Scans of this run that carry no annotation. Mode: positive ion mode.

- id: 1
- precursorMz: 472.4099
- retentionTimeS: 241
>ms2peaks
  59.0629/556
  195.0377/48
  205.9920/25
  206.0051/12
  338.1873/16
  338.1953/117
  338.2051/80
  409.3961/146
  412.2426/106
  413.2667/206
  437.4112/73
  454.2515/210
  472.4139/1000
END

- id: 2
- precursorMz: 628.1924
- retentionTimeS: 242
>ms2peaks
  73.0489/28
  149.0429/21
  207.0319/69
  223.0631/214
  241.0757/24
  267.0013/172
  268.9728/22
  281.0523/199
  285.0068/45
  297.0821/79
  299.0627/51
  324.9822/25
  341.0174/173
  355.0688/944
  359.0270/36
  371.1003/1000
  429.0889/112
  445.1169/226
  568.2786/27
  593.1573/111
  628.1938/500
END

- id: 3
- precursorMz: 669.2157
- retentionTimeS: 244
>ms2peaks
  59.0627/226
  195.0378/17
  279.0859/10
  471.2719/10
  669.2198/1000
END

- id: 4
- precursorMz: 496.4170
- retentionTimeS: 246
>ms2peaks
  59.0654/10
  86.0972/17
  89.0602/21
  104.1026/42
  125.0000/15
  133.0849/96
  137.0626/12
  153.0563/17
  177.1102/39
  184.0730/232
  195.1209/14
  235.1351/16
  239.1570/26
  282.2725/11
  283.1755/519
  383.3757/27
  414.2544/38
  414.2681/42
  419.3519/74
  461.3596/61
  478.3214/30
  478.3572/15
  479.3818/178
  479.4023/130
  496.4222/1000
END

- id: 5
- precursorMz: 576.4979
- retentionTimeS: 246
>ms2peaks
  81.0723/30
  95.0862/39
  123.1149/21
  137.1365/26
  149.1336/24
  173.1315/22
  187.1471/24
  195.1408/28
  209.1524/42
  216.1015/22
  217.0183/45
  217.1043/24
  223.1681/31
  243.2089/21
  261.2213/25
  265.2166/20
  279.2322/686
  341.2991/42
  375.3276/21
  429.3431/22
  447.3474/57
  461.3646/25
  523.4518/53
  541.4570/178
  558.4064/51
  559.4705/1000
  576.4937/624
END

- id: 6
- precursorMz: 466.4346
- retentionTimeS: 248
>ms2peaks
  59.0620/361
  76.0754/32
  107.9685/185
  149.0262/67
  195.0288/77
  272.2779/61
  305.2583/129
  381.2838/275
  381.3066/192
  404.2922/37
  422.2694/113
  431.3255/115
  431.3486/516
  449.3594/520
  449.3998/39
  466.4318/1000
END

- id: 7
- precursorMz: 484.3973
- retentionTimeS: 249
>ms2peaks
  69.0750/30
  175.0141/167
  218.0732/23
  231.0785/216
  237.1848/24
  270.2741/34
  355.2025/434
  364.2531/79
  411.2663/1000
  421.4099/21
  424.2889/43
  467.3050/56
  467.3283/80
  467.3658/34
  467.4117/37
  484.3953/958
END

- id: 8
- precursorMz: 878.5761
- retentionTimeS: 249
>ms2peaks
  205.1208/7
  323.1742/12
  415.1725/73
  471.2013/7
  471.2342/55
  527.2942/181
  563.2278/80
  581.2279/85
  581.2563/10
  583.3652/36
  619.2899/68
  637.2850/48
  637.3036/69
  675.3536/115
  693.3207/9
  693.3617/90
  693.3892/7
  731.4075/117
  749.4250/206
  787.4572/14
  805.4522/14
  805.4872/55
  816.3589/19
  818.4802/23
  843.5048/9
  843.5376/24
  861.5436/14
  878.5777/1000
END

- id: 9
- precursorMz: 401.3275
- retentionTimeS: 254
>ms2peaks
  59.0622/175
  67.0542/49
  95.0832/39
  117.0583/130
  149.0225/25
  236.9303/31
  240.2394/93
  259.0718/129
  267.2578/98
  289.0754/68
  312.2881/68
  341.0817/371
  341.3011/636
  360.3279/38
  365.3200/38
  383.3138/1000
  383.3399/138
  384.2616/39
  384.3349/79
END

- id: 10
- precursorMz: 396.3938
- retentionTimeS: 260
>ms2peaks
  55.0558/59
  57.0719/38
  59.0626/890
  71.0872/76
  73.0666/41
  101.0602/107
  113.1330/43
  119.0686/22
  149.0228/1000
  232.9803/25
  249.0766/138
  261.1465/94
  295.2042/27
  314.9774/29
  315.1940/22
  338.3524/35
  361.2278/30
  379.2118/509
  379.2987/40
  396.3970/614
END

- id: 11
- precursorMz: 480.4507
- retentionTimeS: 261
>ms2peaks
  59.0625/241
  127.0744/58
  153.0565/128
  165.0918/77
  177.0872/63
  191.0016/66
  195.0340/95
  223.0638/305
  225.0469/71
  266.9985/111
  268.2975/75
  280.2003/57
  281.0512/242
  286.3116/939
  294.2179/82
  297.0757/120
  299.0636/82
  355.0742/148
  357.0765/68
  371.1086/246
  372.9781/105
  392.3239/74
  420.3535/436
  445.3636/298
  462.3580/132
  462.3810/59
  463.3791/1000
  480.4565/631
END

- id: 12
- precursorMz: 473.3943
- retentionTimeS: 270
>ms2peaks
  59.0619/1000
  116.9696/76
  134.9751/33
  195.0354/420
  237.0846/103
  279.0938/135
  413.2573/74
  413.2799/49
  414.2575/31
  456.3070/26
  473.3918/922
END

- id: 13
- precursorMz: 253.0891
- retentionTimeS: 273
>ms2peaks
  59.0625/470
  88.9371/29
  114.9520/28
  116.9675/724
  134.9778/83
  195.0355/1000
  253.0884/107
END

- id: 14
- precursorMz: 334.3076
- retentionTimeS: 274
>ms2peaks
  146.8715/23
  232.9742/87
  232.9887/29
  256.9692/30
  293.0049/260
  334.3091/1000
END

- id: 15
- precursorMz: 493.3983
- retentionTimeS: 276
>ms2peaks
  59.0616/778
  128.0616/27
  129.0117/41
  141.0091/144
  147.0231/118
  147.1202/295
  159.0740/92
  159.0824/276
  171.0158/32
  193.0397/253
  205.0411/70
  223.0504/1000
  225.0556/146
  271.2044/40
  279.1109/243
  287.0274/164
  305.0329/42
  317.0912/303
  343.0818/180
  364.1779/278
  377.2837/47
  420.2348/199
  433.0307/152
  437.1205/178
  452.2860/155
  476.3039/840
  493.4044/809
END

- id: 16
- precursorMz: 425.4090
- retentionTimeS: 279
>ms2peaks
  88.0766/1000
  89.0608/48
  240.1503/60
  425.4107/194
END

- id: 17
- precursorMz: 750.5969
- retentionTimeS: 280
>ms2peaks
  184.0706/38
  301.1414/23
  338.3445/32
  360.3172/23
  411.0450/20
  412.2730/28
  413.2659/1000
END

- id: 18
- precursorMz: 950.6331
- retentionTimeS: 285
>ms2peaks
  203.1075/7
  221.1161/6
  259.1686/180
  415.1780/10
  471.2426/16
  527.3028/14
  543.2924/35
  583.3729/9
  599.3544/33
  621.3098/29
  637.4108/7
  638.3460/9
  639.4398/5
  655.4136/12
  691.3466/62
  709.3555/113
  747.4078/45
  765.4167/115
  785.4633/13
  803.4694/69
  821.4809/111
  841.5273/20
  859.5303/57
  877.5453/20
  897.5581/5
  897.5953/17
  915.6018/54
  950.6309/1000
END

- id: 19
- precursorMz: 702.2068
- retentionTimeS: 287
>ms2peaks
  149.0462/26
  207.0323/23
  223.0650/102
  266.9986/86
  281.0504/108
  297.0825/59
  299.0553/48
  315.0921/55
  341.0187/232
  355.0684/453
  371.1019/470
  429.0893/328
  445.1186/321
  519.1318/24
  643.2903/827
  644.2943/1000
  661.2709/33
  667.1671/55
  667.2036/27
END

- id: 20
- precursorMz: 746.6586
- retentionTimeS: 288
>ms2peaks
  125.1068/117
  126.0639/27
  126.1051/34
  184.0701/196
  360.3238/331
  360.3488/21
  409.3321/1000
  563.3975/24
  621.2894/25
  643.3007/34
  716.4742/36
END

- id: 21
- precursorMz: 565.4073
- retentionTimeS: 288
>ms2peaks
  215.1427/35
  223.0514/256
  241.0633/32
  271.2046/60
  279.1142/151
  297.1257/27
  335.1778/103
  397.0593/63
  413.3250/43
  431.3391/42
  453.1221/273
  509.1850/1000
END

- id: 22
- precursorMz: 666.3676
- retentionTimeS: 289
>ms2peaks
  335.1785/23
  433.1541/25
  453.1230/31
  509.1863/114
  565.2487/88
  621.3106/1000
  666.3683/1000
END

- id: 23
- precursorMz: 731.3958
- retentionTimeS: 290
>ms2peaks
  111.0571/20
  111.0921/688
  184.0711/130
  185.0781/15
  643.3007/96
  646.3163/29
  673.5215/15
  713.4921/42
  713.5133/15
  713.5784/35
  731.3924/1000
END

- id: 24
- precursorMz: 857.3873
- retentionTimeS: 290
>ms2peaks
  116.9676/24
  195.0349/202
  237.0833/1000
  857.3854/540
END

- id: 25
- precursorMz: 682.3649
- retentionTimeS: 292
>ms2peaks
  59.0629/43
  335.1815/32
  336.1808/26
  453.1269/29
  454.1270/39
  509.1838/83
  510.1916/184
  565.2477/52
  566.2510/160
  621.3107/212
  622.3134/1000
  623.3160/30
  682.3699/866
END

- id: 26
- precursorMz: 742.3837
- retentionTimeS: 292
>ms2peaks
  57.0366/9
  104.0748/28
  122.0811/410
  184.0668/13
  559.4826/104
  559.5070/35
  621.2983/29
  644.2884/22
  660.2548/53
  660.2758/102
  683.4716/15
  742.3839/1000
END

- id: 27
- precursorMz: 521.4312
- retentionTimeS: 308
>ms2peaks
  59.0627/360
  116.9706/10
  147.0211/8
  195.0404/24
  403.3551/8
  417.1615/64
  445.3606/11
  445.3793/10
  503.4044/42
  503.4674/26
  504.3140/45
  521.4304/1000
END

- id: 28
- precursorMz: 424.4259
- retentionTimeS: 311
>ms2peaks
  59.0620/1000
  133.0888/21
  149.0273/42
  239.1471/34
  364.1941/42
  366.3726/24
  424.4239/895
END

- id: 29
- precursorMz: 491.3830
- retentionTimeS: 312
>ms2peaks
  59.0622/573
  117.0405/23
  118.0305/46
  199.1117/22
  455.3542/91
  456.3703/203
  474.3088/69
  491.3872/1000
END

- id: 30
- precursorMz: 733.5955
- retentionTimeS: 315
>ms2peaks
  184.0734/368
  675.5427/1000
  733.5945/173
END

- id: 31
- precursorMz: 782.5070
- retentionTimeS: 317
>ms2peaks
  184.0746/258
  514.4571/126
  599.4857/20
  617.3999/26
  638.4523/285
  697.5261/964
  723.4771/25
  764.5254/24
  782.5098/1000
END

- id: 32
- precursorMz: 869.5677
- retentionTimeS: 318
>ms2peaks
  184.0737/159
  675.5386/1000
  697.5222/27
  749.4622/21
  869.5764/152
END

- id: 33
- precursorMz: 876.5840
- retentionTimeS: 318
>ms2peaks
  313.2736/50
  599.5034/1000
  859.5335/179
END

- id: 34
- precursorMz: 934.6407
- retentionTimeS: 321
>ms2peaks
  415.1760/80
  471.2386/105
  527.3013/173
  563.2285/47
  581.2385/104
  583.3631/42
  619.2894/59
  637.3011/156
  639.4261/43
  675.3538/93
  693.3646/228
  731.4163/153
  749.4268/349
  787.4791/37
  805.4899/120
  843.5414/26
  861.5503/45
  899.6056/19
  917.6136/14
  931.6335/9
  934.6403/1000
END

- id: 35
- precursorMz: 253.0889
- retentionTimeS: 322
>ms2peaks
  59.0626/424
  88.9372/20
  114.9536/25
  116.9681/582
  134.9779/56
  152.9903/20
  195.0367/1000
  253.0900/77
END

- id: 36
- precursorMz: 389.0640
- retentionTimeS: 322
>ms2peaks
  116.9675/254
  134.9774/43
  195.0350/1000
  371.0514/183
  389.0638/54
END

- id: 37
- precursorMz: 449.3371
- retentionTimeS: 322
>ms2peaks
  59.0626/652
  195.0308/153
  416.3724/60
  419.2385/149
  449.3330/1000
END

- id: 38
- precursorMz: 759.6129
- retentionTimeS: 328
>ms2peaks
  184.0731/464
  185.0742/52
  701.5573/1000
END

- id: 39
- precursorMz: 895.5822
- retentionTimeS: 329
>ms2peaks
  184.0728/162
  701.5539/1000
  723.5333/35
  895.5843/218
END

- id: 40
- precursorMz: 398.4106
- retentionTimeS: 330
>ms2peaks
  59.0621/1000
  338.9654/21
  340.3614/119
  381.2087/21
  398.4148/282
END

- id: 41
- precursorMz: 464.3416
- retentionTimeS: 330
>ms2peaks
  141.1638/27
  149.0229/38
  163.1130/35
  165.0913/128
  177.0885/21
  195.0359/41
  205.1219/23
  219.1391/28
  270.3158/607
  303.2370/24
  404.3148/49
  422.3249/20
  429.3731/1000
  447.3517/142
  464.3483/149
END

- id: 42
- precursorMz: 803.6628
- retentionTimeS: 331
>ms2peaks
  86.0981/5
  184.0730/241
  185.0740/5
  429.3745/24
  501.4797/5
  575.5057/7
  723.5440/11
  744.4748/8
  785.6026/6
  785.6635/8
  786.5537/7
  801.0817/7
  803.6606/1000
END

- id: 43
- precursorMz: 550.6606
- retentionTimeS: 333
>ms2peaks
  59.0626/184
  133.0860/54
  239.1471/55
  270.3147/58
  351.2689/133
  550.6543/1000
END

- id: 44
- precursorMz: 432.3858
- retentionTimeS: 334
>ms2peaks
  57.0723/33
  71.0864/21
  85.1022/31
  95.0872/25
  97.1016/26
  109.1011/24
  166.0621/74
  167.0705/57
  168.0734/25
  207.1036/21
  270.3157/54
  305.3178/31
  323.3307/170
  341.3399/47
  397.3675/1000
  415.3794/582
END

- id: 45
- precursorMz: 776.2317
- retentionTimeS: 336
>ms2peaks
  184.0720/204
  185.0756/53
  186.0775/14
  207.0320/18
  221.0804/11
  223.0639/56
  266.9978/40
  281.0507/127
  297.0834/53
  299.0634/23
  341.0186/120
  355.0691/332
  359.0311/34
  371.1037/323
  389.1070/21
  415.0294/13
  415.0441/11
  429.0884/204
  445.1191/203
  503.1095/152
  519.1335/43
  571.4765/10
  593.4490/34
  717.4233/13
  717.4547/24
  724.5482/12
  741.1937/139
  776.2300/1000
END

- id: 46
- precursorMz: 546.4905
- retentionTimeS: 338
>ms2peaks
  55.0564/15
  59.0611/32
  83.0838/19
  83.0925/28
  100.1134/635
  195.0404/43
  313.2799/37
  466.4084/67
  511.4327/432
  529.3841/154
  546.4842/1000
END

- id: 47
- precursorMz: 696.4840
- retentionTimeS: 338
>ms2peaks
  119.0850/110
  133.0654/57
  411.3093/27
  545.3923/35
  579.5325/28
  581.5391/110
  679.4555/1000
  696.4798/436
END

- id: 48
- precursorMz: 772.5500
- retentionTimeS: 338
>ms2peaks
  184.0730/162
  528.4719/30
  529.4673/10
  529.4870/14
  652.4664/14
  653.4643/42
  668.4224/6
  711.5208/16
  711.5513/9
  712.5428/119
  712.5939/14
  772.5478/1000
END

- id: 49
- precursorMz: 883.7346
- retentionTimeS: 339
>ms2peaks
  184.0734/176
  437.3613/161
  469.3299/156
  469.3637/402
  689.5583/1000
  711.5359/29
  825.5683/23
  883.7306/187
END

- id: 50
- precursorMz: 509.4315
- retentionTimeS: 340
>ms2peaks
  57.0733/20
  59.0638/506
  163.0859/22
  177.0903/23
  195.0263/12
  195.0421/36
  211.1477/13
  293.2166/15
  315.1683/46
  373.3113/75
  391.3145/85
  409.3302/175
  409.3694/70
  433.3799/18
  448.9856/37
  451.3651/156
  474.3715/38
  492.2949/77
  509.4326/1000
END

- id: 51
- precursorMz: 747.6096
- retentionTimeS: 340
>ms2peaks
  184.0734/511
  689.5585/967
  729.5861/47
  747.6024/1000
END

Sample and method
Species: Homo sapiens
Clinical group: bipolar disorder (type I)
Material: fasted plasma
Method: positive mode QTOF
Data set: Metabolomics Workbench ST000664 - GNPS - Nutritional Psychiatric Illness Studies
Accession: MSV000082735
